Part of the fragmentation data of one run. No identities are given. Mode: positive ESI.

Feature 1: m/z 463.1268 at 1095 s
Product m/z         Relative intensity
=======================================
197.0190            30.54
381.3018            28.38
389.2144            63.53
407.2315            46.18
417.3169            33.68
420.3161            26.14
427.3529            28.34
431.3712            44.40
435.3185            29.33
445.2936            100.00

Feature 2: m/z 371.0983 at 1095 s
Product m/z         Relative intensity
=======================================
91.0567             7.51
268.9763            5.32
285.0075            67.09
287.1620            29.61
315.1567            100.00
355.0669            25.63

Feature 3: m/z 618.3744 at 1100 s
Product m/z         Relative intensity
=======================================
291.2219            9.53
335.3317            9.45
364.2054            11.21
433.1385            8.89
531.2894            37.21
573.5223            13.55
574.3751            8.49
583.3959            12.29
600.4357            50.78
601.4355            100.00

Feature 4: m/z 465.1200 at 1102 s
Product m/z         Relative intensity
=======================================
133.0849            6.70
171.1364            100.00
172.1399            51.42
270.7256            4.61
353.1998            11.99
391.1747            6.84
395.1926            10.61
419.2645            10.68
427.6819            4.57
429.2948            6.48

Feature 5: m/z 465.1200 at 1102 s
Product m/z         Relative intensity
=======================================
171.0844            71.14
172.1046            46.02
271.3067            18.84
283.1553            34.28
391.1674            30.69
395.1528            19.42
409.1801            30.64
419.2822            13.18
447.3036            43.38
448.3104            100.00

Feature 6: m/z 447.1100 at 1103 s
Product m/z         Relative intensity
=======================================
335.1742            71.29
343.0128            5.98
345.2375            5.28
346.2409            12.56
351.2040            7.62
361.0238            12.98
390.2285            15.42
391.2366            100.00
411.2605            11.37
428.3223            5.12

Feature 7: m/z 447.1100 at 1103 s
Product m/z         Relative intensity
=======================================
335.1474            12.93
387.1669            20.12
391.2221            100.00
411.2572            13.26
417.3000            4.34
428.2852            4.41
429.2888            9.16
431.0817            68.75

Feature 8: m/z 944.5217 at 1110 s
Product m/z         Relative intensity
=======================================
549.3116            97.57
703.3345            80.28
793.4503            46.08
808.8500            21.28
833.5682            80.42
835.5630            20.97
888.6011            23.25
908.3652            29.24
926.4469            78.89
927.4935            100.00

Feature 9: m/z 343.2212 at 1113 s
Product m/z         Relative intensity
=======================================
233.1340            7.80
283.2314            8.47
286.1745            10.34
287.1224            45.27
297.2597            8.36
307.1709            18.49
315.1967            100.00
324.2531            14.77
325.2063            87.11
327.0172            15.29

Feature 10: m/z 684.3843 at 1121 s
Product m/z         Relative intensity
=======================================
149.0432            11.34
179.9541            10.26
184.0718            100.00
200.2361            13.70
207.1283            10.93
221.0831            12.68
341.0180            19.35
355.0671            28.13
359.0243            36.88
557.9841            10.39

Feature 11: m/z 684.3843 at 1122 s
Product m/z         Relative intensity
=======================================
419.1648            7.51
429.1134            13.44
493.4018            4.23
573.3591            20.03
666.3375            10.39
667.3680            100.00

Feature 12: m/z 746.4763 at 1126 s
Product m/z         Relative intensity
=======================================
183.9893            55.03
561.3170            9.91
599.3457            47.88
605.5665            84.42
617.3270            100.00
655.4104            58.15
673.3682            41.65
711.4647            58.64
728.4103            14.90
729.6554            26.95

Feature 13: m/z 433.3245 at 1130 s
Product m/z         Relative intensity
=======================================
333.2368            100.00
345.2164            5.18
363.2439            67.53
403.3058            14.72
415.2953            22.12
433.3242            64.26

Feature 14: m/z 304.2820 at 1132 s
Product m/z         Relative intensity
=======================================
122.0335            92.31
242.2283            36.33
247.1985            4.97
248.1232            9.96
256.2441            100.00
257.1473            7.25
258.3173            12.70
285.2325            15.16
286.2235            71.89
287.1385            39.44

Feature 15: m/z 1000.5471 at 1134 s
Product m/z         Relative intensity
=======================================
265.1752            5.82
457.2717            9.88
475.3035            13.95
549.2947            100.00
569.2676            9.64
741.3761            56.45
759.3753            64.45
793.3748            18.35
833.4770            48.00
965.5366            29.22

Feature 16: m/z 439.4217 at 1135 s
Product m/z         Relative intensity
=======================================
160.0746            8.11
251.1597            6.28
281.1259            10.91
303.2270            11.51
315.2269            30.83
327.0762            7.20
329.2426            9.32
333.2373            25.37
351.2034            23.50
403.3127            100.00

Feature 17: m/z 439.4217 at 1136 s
Product m/z         Relative intensity
=======================================
315.1958            4.56
351.2016            14.86
352.3879            10.10
369.1562            6.43
383.1916            11.08
403.2994            100.00
404.2823            6.22
421.2667            20.80
422.3339            42.21

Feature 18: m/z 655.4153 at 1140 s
Product m/z         Relative intensity
=======================================
259.1171            14.05
581.3679            8.58
599.3169            22.40
637.4169            100.00
638.2624            5.53

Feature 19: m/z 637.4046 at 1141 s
Product m/z         Relative intensity
=======================================
203.0605            9.28
259.1121            100.00
581.3472            16.72

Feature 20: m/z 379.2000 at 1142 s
Product m/z         Relative intensity
=======================================
195.0582            5.54
219.1560            4.88
323.1495            100.00
333.2035            5.15
343.1838            34.99
344.2001            6.01
346.1707            8.17
347.1656            26.29
351.1773            16.46
361.2628            34.79

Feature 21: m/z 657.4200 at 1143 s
Product m/z         Relative intensity
=======================================
299.3079            8.00
341.3917            6.16
583.4646            7.06
597.5088            19.09
600.3649            6.30
601.3577            16.41
611.4865            10.25
627.5361            13.87
639.3658            100.00
640.3083            50.10

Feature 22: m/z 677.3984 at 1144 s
Product m/z         Relative intensity
=======================================
617.4368            70.88
659.5936            6.15
660.4678            100.00

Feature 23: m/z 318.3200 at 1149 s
Product m/z         Relative intensity
=======================================
106.0854            45.17
107.0886            15.93
108.0894            3.35
299.3113            2.04
318.3247            100.00

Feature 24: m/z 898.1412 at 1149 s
Product m/z         Relative intensity
=======================================
121.1002            14.00
139.1104            15.83
177.0893            4.75
340.0016            100.00

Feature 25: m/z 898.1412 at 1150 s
Product m/z         Relative intensity
=======================================
339.9698            10.78
524.0999            100.00
542.1217            9.90
880.5547            5.59
881.2703            10.87

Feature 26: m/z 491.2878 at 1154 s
Product m/z         Relative intensity
=======================================
183.0209            9.62
193.0866            16.35
221.0818            35.79
239.0780            24.62
417.1861            25.71
435.1743            100.00
447.2643            15.37
455.2794            22.72
473.2349            74.37

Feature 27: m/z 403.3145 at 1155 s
Product m/z         Relative intensity
=======================================
251.1231            32.62
303.2027            9.07
311.2166            5.75
315.2090            26.88
321.2128            4.06
333.2007            100.00
343.1557            4.13
347.1549            15.94
385.2375            20.59
403.3119            34.74

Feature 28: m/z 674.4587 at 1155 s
Product m/z         Relative intensity
=======================================
129.0899            100.00
133.0843            7.96
184.0718            61.33
200.2359            9.11
219.1726            5.78
267.1179            6.59
377.2288            5.13
596.9276            25.24
657.8955            23.16
658.8918            9.58

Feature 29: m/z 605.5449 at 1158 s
Product m/z         Relative intensity
=======================================
247.2329            19.58
265.1913            100.00
266.1682            12.68
267.2099            34.55
321.2242            19.36
531.5862            19.47
549.3079            12.93
563.2922            10.07
587.3749            24.60
588.4002            75.96

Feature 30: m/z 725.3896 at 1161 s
Product m/z         Relative intensity
=======================================
333.2944            27.76
339.9531            19.67
351.3270            94.09
362.3368            18.48
364.3036            55.08
365.2438            45.75
627.5589            46.44
666.5478            31.64
707.5394            55.71
708.4381            100.00

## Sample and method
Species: Homo sapiens
MS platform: LTQ Orbitrap Velos
Preparation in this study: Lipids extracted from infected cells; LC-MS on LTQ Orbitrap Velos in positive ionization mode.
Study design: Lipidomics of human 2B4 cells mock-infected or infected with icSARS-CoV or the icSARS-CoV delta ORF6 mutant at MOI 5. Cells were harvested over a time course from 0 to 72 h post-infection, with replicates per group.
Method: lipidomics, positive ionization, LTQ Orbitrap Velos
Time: 0 h post-infection
Strain: 2B4
Treatment: mock infection
Dose: MOI 5
Material: cells
Project: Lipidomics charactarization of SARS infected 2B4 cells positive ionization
